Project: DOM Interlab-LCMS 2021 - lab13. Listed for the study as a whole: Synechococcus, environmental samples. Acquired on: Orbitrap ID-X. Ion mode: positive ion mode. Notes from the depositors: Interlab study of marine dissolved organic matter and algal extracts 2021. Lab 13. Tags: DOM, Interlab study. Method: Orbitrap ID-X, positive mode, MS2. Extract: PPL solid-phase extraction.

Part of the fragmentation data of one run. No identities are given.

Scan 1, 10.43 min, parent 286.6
[57.1 5]
[58.1 17]
[71.2 3]
[118.2 22]
[255.4 1]
[286.6 100]

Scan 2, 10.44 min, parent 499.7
[81.2 13]
[93.2 8]
[95.2 30]
[107.2 14]
[109.2 9]
[121.2 10]
[131.2 10]
[135.3 8]
[137.2 9]
[149.2 11]
[255.3 8]
[291.5 16]
[292.5 9]
[323.6 26]
[339.6 8]
[433.6 8]
[450.7 5]
[451.6 19]
[459.7 4]
[464.7 4]
[464.7 5]
[465.7 8]
[465.7 4]
[483.7 4]
[483.7 7]
[499.7 100]
[499.7 13]
[499.8 4]

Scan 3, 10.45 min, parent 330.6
[87.1 13]
[137.2 9]
[137.2 13]
[163.2 8]
[217.4 10]
[227.4 10]
[235.4 25]
[245.4 22]
[263.4 100]
[264.4 11]
[270.5 11]
[281.5 91]
[282.5 11]
[295.5 9]
[313.5 8]
[330.6 20]

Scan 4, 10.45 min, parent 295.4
[81.2 12]
[95.2 11]
[107.2 11]
[119.2 11]
[121.2 13]
[123.2 12]
[137.2 17]
[149.2 7]
[175.3 11]
[217.4 17]
[235.4 14]
[235.4 34]
[245.4 17]
[263.4 12]
[263.4 63]
[277.5 13]
[295.4 100]

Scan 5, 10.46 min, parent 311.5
[81.2 18]
[95.1 24]
[109.2 15]
[123.2 15]
[135.2 11]
[145.2 15]
[163.3 25]
[173.3 16]
[201.3 33]
[205.3 25]
[219.4 23]
[233.4 17]
[237.4 30]
[247.4 100]
[251.4 23]
[270.5 54]
[279.4 75]

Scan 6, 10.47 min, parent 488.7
[95.2 38]
[107.2 42]
[109.2 45]
[109.2 38]
[121.2 35]
[151.2 54]
[167.2 44]
[195.3 41]
[205.3 34]
[215.3 36]
[261.4 37]
[361.5 50]
[389.5 48]
[407.6 49]
[417.7 32]
[439.6 100]
[447.6 37]
[453.7 36]
[471.7 32]
[471.7 57]
[488.7 32]
[488.7 63]
[488.7 63]
[488.8 43]

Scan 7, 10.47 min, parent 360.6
[85.1 11]
[93.2 16]
[95.2 11]
[111.2 17]
[115.2 9]
[135.3 11]
[173.3 27]
[197.3 13]
[215.4 45]
[233.4 100]
[234.4 16]
[243.4 12]
[247.4 28]
[261.4 24]
[279.4 45]
[293.5 21]
[311.5 41]
[360.7 7]

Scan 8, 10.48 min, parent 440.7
[285.4 23]
[299.4 26]
[303.5 21]
[313.5 33]
[331.5 37]
[345.5 44]
[349.5 22]
[359.5 26]
[363.5 27]
[373.5 52]
[391.6 100]
[391.6 21]
[399.6 28]
[405.6 54]
[405.6 24]
[423.6 78]
[423.7 30]
[440.7 16]

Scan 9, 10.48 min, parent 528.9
[73.1 46]
[87.1 6]
[117.2 5]
[145.2 100]
[146.2 8]
[173.5 7]
[203.3 6]
[447.6 4]
[461.7 4]
[479.7 6]
[479.7 7]
[493.7 5]
[511.9 4]
[528.9 7]

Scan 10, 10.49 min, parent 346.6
[95.1 6]
[163.3 8]
[205.3 18]
[219.4 9]
[223.4 9]
[237.4 39]
[238.4 5]
[247.4 93]
[248.4 11]
[265.4 16]
[279.4 100]
[280.4 13]
[297.5 9]
[311.5 11]

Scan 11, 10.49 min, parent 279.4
[95.1 6]
[107.2 6]
[109.2 5]
[111.2 7]
[135.2 11]
[137.2 4]
[149.2 4]
[159.3 7]
[177.3 4]
[187.3 5]
[201.2 12]
[201.3 9]
[205.3 12]
[219.3 35]
[219.4 10]
[220.3 4]
[229.3 6]
[237.4 4]
[247.4 62]
[279.4 100]
[279.4 15]

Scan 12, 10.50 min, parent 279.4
[95.1 3]
[95.2 4]
[107.2 3]
[109.2 3]
[111.2 3]
[135.2 4]
[137.2 3]
[159.2 2]
[159.3 3]
[173.5 5]
[201.2 3]
[201.3 5]
[205.3 5]
[219.3 46]
[219.4 5]
[237.4 2]
[247.4 29]
[279.4 100]
[279.4 11]

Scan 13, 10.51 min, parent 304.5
[81.2 20]
[95.2 11]
[99.2 7]
[125.2 15]
[133.2 6]
[135.3 15]
[149.3 10]
[159.3 36]
[177.3 95]
[179.3 9]
[205.3 14]
[209.4 100]
[223.4 11]
[237.4 9]
[255.4 28]
[287.5 7]

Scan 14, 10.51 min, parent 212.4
[54.0 1]
[55.1 3]
[57.1 2]
[69.1 5]
[72.1 4]
[83.2 7]
[85.0 1]
[89.0 3]
[93.2 2]
[97.2 3]
[130.1 2]
[152.3 1]
[153.2 2]
[170.3 11]
[171.3 4]
[173.5 3]
[173.5 10]
[173.5 6]
[173.6 2]
[187.8 1]
[204.1 1]
[212.4 100]

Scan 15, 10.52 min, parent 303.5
[81.2 22]
[95.2 19]
[125.2 15]
[133.2 12]
[135.3 12]
[149.3 10]
[159.3 41]
[177.3 89]
[205.3 18]
[209.4 100]
[243.4 17]
[255.4 24]
[285.4 13]
[303.5 28]
[303.5 17]
[303.6 84]

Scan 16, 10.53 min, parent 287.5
[67.1 14]
[81.2 34]
[93.2 14]
[95.2 22]
[111.2 13]
[133.2 11]
[135.3 25]
[139.2 13]
[149.3 13]
[159.3 57]
[177.3 100]
[205.3 15]
[209.4 62]
[211.4 29]
[223.4 17]
[239.4 69]

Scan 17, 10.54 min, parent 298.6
[67.1 9]
[69.1 7]
[81.2 9]
[83.2 8]
[93.2 7]
[95.2 14]
[109.2 9]
[112.2 11]
[119.2 7]
[133.2 7]
[161.3 6]
[184.3 7]
[221.4 9]
[249.4 11]
[250.5 8]
[280.5 100]

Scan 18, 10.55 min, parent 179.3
[56.0 6]
[57.0 13]
[63.1 4]
[66.0 5]
[67.1 21]
[79.1 13]
[81.2 36]
[93.2 17]
[95.2 34]
[97.9 4]
[105.2 21]
[109.2 13]
[115.1 10]
[119.2 26]
[121.2 22]
[123.2 21]
[133.2 26]
[135.3 14]
[137.2 26]
[146.9 8]
[146.9 6]
[161.3 45]
[173.0 5]
[179.3 28]
[179.3 100]

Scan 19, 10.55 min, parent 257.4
[69.1 4]
[81.2 6]
[95.2 8]
[105.2 5]
[119.2 12]
[123.2 9]
[133.2 7]
[147.3 6]
[161.3 47]
[171.3 6]
[179.3 20]
[189.3 14]
[207.3 100]
[225.4 20]
[239.4 7]
[243.4 20]

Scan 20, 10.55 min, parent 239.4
[57.1 33]
[81.2 37]
[93.2 25]
[95.2 29]
[105.2 34]
[119.2 31]
[121.2 28]
[123.2 21]
[135.3 20]
[161.3 100]
[175.3 24]
[179.3 21]
[189.3 32]
[207.3 87]
[211.4 65]
[239.4 97]

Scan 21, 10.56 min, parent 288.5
[57.1 7]
[81.2 5]
[95.2 5]
[121.2 7]
[135.3 7]
[160.3 6]
[175.3 10]
[178.3 10]
[210.4 6]
[211.4 45]
[239.4 100]
[240.4 5]
[288.6 16]
[288.6 23]

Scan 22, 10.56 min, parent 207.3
[67.1 13]
[79.1 9]
[81.2 26]
[85.0 41]
[91.1 16]
[93.2 17]
[95.2 17]
[103.1 5]
[105.2 23]
[119.2 43]
[123.2 20]
[126.1 15]
[133.2 23]
[144.1 9]
[147.3 11]
[161.3 100]
[167.2 11]
[171.3 9]
[179.3 14]
[189.3 22]
[207.3 57]

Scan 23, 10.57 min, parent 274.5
[69.1 9]
[95.2 7]
[113.2 6]
[119.2 8]
[121.2 7]
[123.2 6]
[161.3 41]
[179.3 46]
[189.3 10]
[197.3 11]
[207.3 100]
[225.4 26]
[239.4 15]
[243.4 43]
[257.4 21]
[274.5 26]

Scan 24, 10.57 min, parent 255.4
[69.1 24]
[95.2 41]
[107.2 37]
[109.2 52]
[111.2 40]
[121.2 39]
[135.3 35]
[139.2 45]
[159.3 44]
[161.3 25]
[177.3 83]
[179.3 33]
[191.4 60]
[219.4 37]
[223.4 34]
[237.4 100]

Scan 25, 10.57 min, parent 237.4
[81.2 26]
[93.2 29]
[95.2 52]
[107.2 42]
[109.2 43]
[121.2 53]
[137.2 75]
[151.3 38]
[159.3 33]
[161.3 38]
[177.3 56]
[177.3 44]
[179.3 39]
[205.3 38]
[219.4 48]
[237.4 100]

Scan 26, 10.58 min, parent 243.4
[69.1 16]
[81.2 11]
[95.2 14]
[119.2 13]
[121.2 16]
[123.2 17]
[133.2 12]
[147.3 24]
[161.3 48]
[165.3 14]
[179.3 35]
[193.3 14]
[207.3 100]
[225.4 22]
[229.4 17]
[243.4 12]

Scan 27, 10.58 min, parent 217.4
[55.1 6]
[55.1 70]
[67.1 12]
[69.1 7]
[69.1 9]
[79.1 8]
[81.2 11]
[83.2 36]
[93.2 11]
[97.2 100]
[107.2 36]
[125.2 98]
[135.2 21]
[153.2 17]
[157.3 10]
[171.3 6]
[203.3 70]
[217.3 8]

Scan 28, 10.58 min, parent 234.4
[55.1 20]
[64.9 5]
[83.2 8]
[97.2 35]
[107.2 18]
[108.1 21]
[125.2 58]
[135.2 8]
[152.1 6]
[153.2 12]
[157.3 12]
[173.5 13]
[173.5 13]
[185.3 26]
[193.3 13]
[203.3 100]
[209.2 6]
[217.4 8]
[234.4 9]
[234.5 69]

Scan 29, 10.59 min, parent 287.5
[67.1 23]
[81.2 31]
[93.2 18]
[95.2 24]
[111.2 23]
[133.2 14]
[135.3 30]
[139.2 25]
[149.3 17]
[159.3 74]
[177.3 100]
[205.3 16]
[209.4 71]
[223.4 31]
[239.4 12]
[287.5 37]

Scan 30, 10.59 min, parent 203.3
[55.1 7]
[55.1 90]
[67.1 10]
[69.1 9]
[69.1 9]
[79.1 10]
[81.2 10]
[83.2 41]
[93.2 10]
[97.2 100]
[107.2 29]
[125.2 93]
[135.2 17]
[153.2 12]
[157.3 6]
[173.5 7]
[203.3 41]
[203.3 12]
